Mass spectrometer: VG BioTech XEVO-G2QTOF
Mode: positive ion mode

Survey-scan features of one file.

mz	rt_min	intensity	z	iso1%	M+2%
99.512	7.40	1.3e2	-	-	-
90.507	7.40	3.4e2	-	-	-
112.518	7.40	1.8e2	-	-	-
141.983	7.40	1.6e2	-	-	-
171.143	7.41	1.6e2	-	-	-
355.106	7.41	1.7e2	-	-	-
102.014	7.41	1.5e2	-	-	-
195.992	7.41	1.2e2	-	-	-
110.020	7.42	2.8e2	-	-	-
169.976	7.42	2.1e2	-	-	-
186.977	7.42	1.5e2	-	-	-
190.958	7.42	1.5e2	-	-	-
156.988	7.43	2.0e2	-	-	-
113.017	7.44	1.9e2	-	-	-
178.057	7.44	3.7e2	-	-	-
186.955	7.44	1.7e2	-	-	-
94.045	7.44	1.4e2	-	-	-
449.110	7.44	1.4e2	-	-	-
102.012	7.45	1.5e2	-	-	-
199.165	7.45	1.4e2	-	-	-
90.504	7.46	2.7e2	-	-	-
261.047	7.46	1.3e2	-	-	-
182.959	7.46	1.5e2	-	-	-
163.036	7.47	4.0e2	-	-	-
1119.867	7.47	1.2e2	-	-	-
251.201	7.47	1.7e2	-	-	-
130.050	7.47	1.6e2	-	-	-
112.520	7.47	1.3e2	-	-	-
143.962	7.47	1.2e2	-	-	-
449.229	7.48	2.3e2	-	-	-
190.954	7.48	2.0e2	-	-	-
1120.128	7.48	1.6e2	-	-	-
245.075	7.48	1.5e2	-	-	-
113.019	7.48	1.4e2	-	-	-
112.517	7.48	1.3e2	-	-	-
425.136	7.49	1.7e2	-	-	-
128.948	7.49	1.2e2	-	-	-
519.244	7.49	1.6e2	-	-	-
156.992	7.50	1.5e2	-	-	-
90.499	7.50	1.9e2	-	-	-
1007.088	7.50	1.5e2	-	-	-
169.978	7.51	1.7e2	-	-	-
1006.570	7.51	1.9e2	2	92	-
295.228	7.51	1.9e2	-	-	-
113.015	7.52	1.8e2	-	-	-
224.166	7.52	1.6e2	-	-	-
142.121	7.52	1.4e2	-	-	-
185.155	7.52	1.6e2	-	-	-
153.133	7.52	1.6e2	-	-	-
156.989	7.52	1.5e2	-	-	-
449.109	7.53	2.2e2	-	-	-
1006.823	7.53	1.4e2	-	-	-
184.984	7.55	4.6e2	-	-	-
90.506	7.55	2.5e2	-	-	-
130.965	7.55	2.3e2	-	-	-
316.280	7.55	1.7e2	-	-	-
169.081	7.56	1.3e2	-	-	-
195.993	7.56	1.4e2	-	-	-
223.991	7.56	1.2e2	-	-	-
269.211	7.57	1.6e2	-	-	-
143.041	7.57	2.1e2	-	-	-
153.125	7.57	2.9e2	-	-	-
157.998	7.59	3.4e2	-	-	-
113.014	7.59	1.4e2	-	-	-
190.960	7.59	1.4e2	-	-	-
186.978	7.59	1.7e2	-	-	-
142.124	7.59	1.4e2	-	-	-
158.959	7.59	3.2e2	-	-	-
171.147	7.59	2.7e2	-	-	-
295.228	7.59	1.8e2	-	-	-
167.142	7.59	1.6e2	-	-	-
147.932	7.60	1.4e2	-	-	-
91.503	7.60	1.5e2	-	-	-
190.954	7.60	1.2e2	-	-	-
111.521	7.61	2.8e2	-	-	-
1007.337	7.61	1.8e2	-	-	-
186.955	7.61	1.4e2	-	-	-
140.998	7.61	1.4e2	-	-	-
184.985	7.62	3.4e2	-	-	-
224.170	7.62	1.8e2	-	-	-
147.928	7.62	1.2e2	-	-	-
171.151	7.62	1.2e2	-	-	-
131.531	7.63	1.3e2	-	-	-
111.524	7.63	1.2e2	-	-	-
182.961	7.63	1.3e2	-	-	-
112.517	7.63	2.4e2	-	-	-
156.991	7.63	2.0e2	-	-	-
295.232	7.63	1.5e2	-	-	-
158.960	7.64	4.7e2	-	-	-
171.139	7.64	1.8e2	-	-	-
111.518	7.64	1.5e2	-	-	-
165.985	7.65	1.4e2	-	-	-
176.090	7.65	1.3e2	-	-	-
90.503	7.65	2.7e2	-	-	-
148.058	7.65	1.8e2	-	-	-
186.983	7.65	1.7e2	-	-	-
149.931	7.66	2.3e2	-	-	-
188.954	7.66	1.3e2	-	-	-
147.926	7.66	1.2e2	-	-	-
113.017	7.66	2.2e2	-	-	-
